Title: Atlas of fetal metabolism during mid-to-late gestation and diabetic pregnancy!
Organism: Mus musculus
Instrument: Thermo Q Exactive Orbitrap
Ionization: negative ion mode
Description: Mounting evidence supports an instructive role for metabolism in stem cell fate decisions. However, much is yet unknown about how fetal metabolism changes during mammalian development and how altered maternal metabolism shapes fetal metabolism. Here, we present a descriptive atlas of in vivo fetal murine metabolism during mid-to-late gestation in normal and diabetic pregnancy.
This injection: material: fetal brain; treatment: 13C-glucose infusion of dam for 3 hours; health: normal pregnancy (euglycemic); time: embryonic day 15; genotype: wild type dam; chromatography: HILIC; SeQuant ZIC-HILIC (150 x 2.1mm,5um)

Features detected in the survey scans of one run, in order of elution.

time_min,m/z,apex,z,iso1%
21.44,251.946,2.1e4,-,-
21.44,114.932,1.5e4,-,-
21.44,129.037,8.6e3,-,-
21.50,194.963,2.0e4,-,-
21.50,354.040,1.1e4,-,-
21.50,91.030,8.9e3,-,-
21.56,328.886,1.2e4,-,-
21.61,154.970,3.9e4,-,-
21.61,247.929,1.1e4,-,-
21.61,272.915,9.9e3,-,-
21.61,440.005,8.2e3,-,-
21.67,118.950,1.8e4,-,-
21.67,296.881,1.7e4,-,-
21.67,75.993,1.2e4,-,-
21.67,192.918,1.1e4,-,-
21.67,133.085,8.9e3,-,-
21.67,133.017,8.5e3,-,-
21.73,172.969,2.1e5,-,-
21.73,250.946,1.8e5,-,-
21.73,294.910,3.5e4,-,-
21.73,276.925,1.3e4,-,-
21.79,254.918,1.2e5,-,-
21.79,198.916,9.8e3,-,-
21.85,176.940,2.9e4,-,-
21.85,212.949,2.2e4,-,-
21.85,255.917,1.5e4,-,-
21.85,260.922,1.3e4,-,-
21.85,272.928,8.1e3,-,-
21.90,232.948,2.0e4,-,-
21.90,372.875,1.2e4,-,-
21.90,388.028,8.7e3,-,-
21.90,240.869,8.7e3,-,-
21.90,114.985,8.1e3,-,-
21.96,168.959,4.4e4,-,-
21.96,258.947,1.5e4,-,-
21.96,165.942,1.1e4,-,-
21.96,294.922,9.9e3,-,-
21.96,141.018,9.2e3,-,-
22.02,252.942,2.3e4,-,-
22.02,234.931,1.9e4,-,-
22.02,166.060,1.8e4,-,-
22.02,248.926,1.1e4,-,-
22.02,164.034,8.2e3,-,-
22.08,288.069,1.9e4,-,-
22.08,292.915,1.6e4,-,-
22.08,198.948,1.4e4,-,-
22.08,174.973,9.5e3,-,-
22.08,370.891,9.5e3,-,-
22.13,152.982,3.6e4,-,-
22.13,183.030,2.6e4,-,-
22.13,152.925,9.1e3,-,-
22.13,184.893,8.8e3,-,-
22.19,312.909,1.5e4,-,-
22.19,96.958,1.2e4,-,-
22.19,447.994,1.2e4,-,-
22.25,182.896,2.3e4,-,-
22.25,112.934,1.2e4,-,-
22.25,184.935,1.2e4,-,-
22.25,224.946,1.0e4,-,-
22.30,176.934,5.0e4,-,-
22.30,138.981,1.5e4,-,-
22.36,154.958,5.1e4,-,-
22.36,208.952,1.2e4,-,-
22.36,173.968,1.1e4,-,-
22.36,171.120,9.0e3,-,-
22.41,182.956,4.9e4,-,-
22.41,158.974,2.6e4,-,-
22.41,83.992,9.3e3,-,-
22.41,212.961,8.3e3,-,-
22.47,74.992,7.7e4,-,-
22.47,114.950,4.7e4,-,-
22.47,182.944,1.7e4,-,-
22.47,190.917,1.5e4,-,-
22.53,148.960,3.4e4,-,-
22.53,188.953,2.4e4,-,-
22.53,350.018,9.2e3,-,-
22.53,366.046,8.7e3,-,-
22.59,90.970,2.1e5,-,-
22.59,134.959,4.7e4,-,-
22.59,132.983,2.7e4,-,-
22.59,214.932,2.0e4,-,-
22.59,97.039,1.9e4,-,-
22.59,256.889,1.9e4,-,-
22.59,206.936,1.3e4,-,-
22.59,284.047,1.2e4,-,-
22.59,92.024,1.1e4,-,-
22.59,330.008,1.0e4,-,-
22.59,174.940,9.2e3,-,-
22.64,156.941,1.8e5,-,-
22.64,140.964,1.4e5,1,13
22.64,180.956,1.1e5,1,13
22.64,222.914,1.0e5,-,-
22.64,109.039,7.4e4,-,-
22.64,83.023,5.4e4,-,-
22.64,136.050,4.2e4,-,-
22.64,268.070,4.0e4,-,-
22.64,125.034,3.7e4,-,-
22.64,122.034,3.0e4,-,-
22.64,134.034,2.9e4,-,-
22.64,280.904,2.9e4,-,-
22.64,262.906,2.7e4,-,-
22.64,113.034,2.7e4,-,-
22.64,312.900,2.3e4,-,-
22.64,305.993,2.2e4,-,-
22.64,172.975,2.2e4,-,-
22.64,107.023,2.1e4,-,-
22.64,108.019,1.8e4,-,-
22.64,238.947,1.8e4,-,-
22.64,99.018,1.7e4,-,-
22.64,152.045,1.5e4,-,-
22.64,82.028,1.5e4,-,-
22.64,124.050,1.4e4,-,-
22.64,138.029,1.4e4,-,-
22.64,140.045,1.3e4,-,-
22.64,123.018,1.2e4,-,-
22.64,240.021,1.1e4,-,-
22.64,334.041,1.1e4,-,-
22.64,138.066,1.0e4,-,-
22.64,152.969,1.0e4,-,-
22.64,150.029,1.0e4,-,-
22.64,118.039,9.8e3,-,-
22.64,304.919,9.4e3,-,-
22.64,371.964,9.3e3,-,-
22.64,150.936,8.7e3,-,-
22.64,322.860,8.6e3,-,-
22.70,184.966,1.1e5,-,-
22.70,106.039,1.0e5,-,-
22.70,246.929,7.0e4,-,-
22.70,166.956,6.2e4,-,-
22.70,162.959,4.7e4,-,-
22.70,148.050,3.2e4,-,-
22.70,132.055,2.5e4,-,-
22.70,163.061,2.3e4,-,-
22.70,328.876,2.2e4,-,-
22.70,114.018,2.1e4,-,-
22.70,166.060,2.1e4,-,-
22.70,290.016,2.1e4,-,-
22.70,110.034,1.9e4,-,-
22.70,184.951,1.8e4,-,-
22.70,95.023,1.7e4,-,-
22.70,306.896,1.6e4,-,-
22.70,139.050,1.6e4,-,-
22.70,175.061,1.5e4,-,-
22.70,105.044,1.5e4,-,-
22.70,91.029,1.4e4,-,-
22.70,150.065,1.4e4,-,-
22.70,288.885,1.4e4,-,-
22.70,107.035,1.4e4,-,-
22.70,164.045,1.3e4,-,-
22.70,189.076,1.0e4,-,-
22.70,162.066,9.4e3,-,-
22.70,120.995,9.4e3,-,-
22.70,155.044,8.2e3,-,-
22.76,188.938,1.6e5,-,-
22.76,228.930,1.2e5,-,-
22.76,206.948,6.2e4,-,-
22.76,294.902,3.2e4,-,-
22.76,334.894,1.7e4,-,-
22.76,312.913,1.2e4,-,-
22.76,272.921,9.4e3,-,-
22.76,417.973,8.1e3,-,-
22.82,339.198,7.7e4,1,22
22.82,354.877,4.3e4,-,-
22.82,377.981,3.4e4,-,-
22.82,316.043,2.3e4,-,-
22.82,336.866,2.1e4,-,-
22.82,207.010,1.8e4,-,-
22.82,547.953,1.1e4,-,-
22.82,234.148,1.0e4,-,-
22.82,207.138,9.7e3,-,-
22.82,116.938,9.7e3,-,-
22.87,328.923,1.4e5,1,17
22.87,314.884,6.9e4,-,-
22.87,235.120,6.7e4,1,17
22.87,312.010,5.7e4,-,-
22.87,117.927,4.6e4,-,-
22.87,195.904,4.3e4,-,-
22.87,272.882,2.9e4,-,-
22.87,316.906,2.8e4,-,-
22.87,376.859,2.5e4,-,-
22.87,221.153,2.3e4,-,-
22.87,361.258,2.0e4,-,-
22.87,525.970,1.3e4,-,-
22.87,235.132,1.2e4,-,-
22.87,355.999,1.1e4,-,-
22.93,490.871,1.3e5,-,-
22.93,492.869,9.4e4,1,14
22.93,406.900,9.0e4,1,21
22.93,297.151,8.4e4,1,17
22.93,488.874,6.2e4,-,-
22.93,292.191,4.2e4,1,19
22.93,265.147,3.5e4,-,-
22.93,332.895,2.9e4,-,-
22.93,414.843,2.8e4,-,-
22.93,318.903,2.7e4,-,-
22.93,134.971,2.7e4,-,-
22.93,392.861,2.5e4,-,-
22.93,143.914,2.5e4,-,-
22.93,276.195,1.9e4,-,-
22.93,430.869,1.9e4,-,-
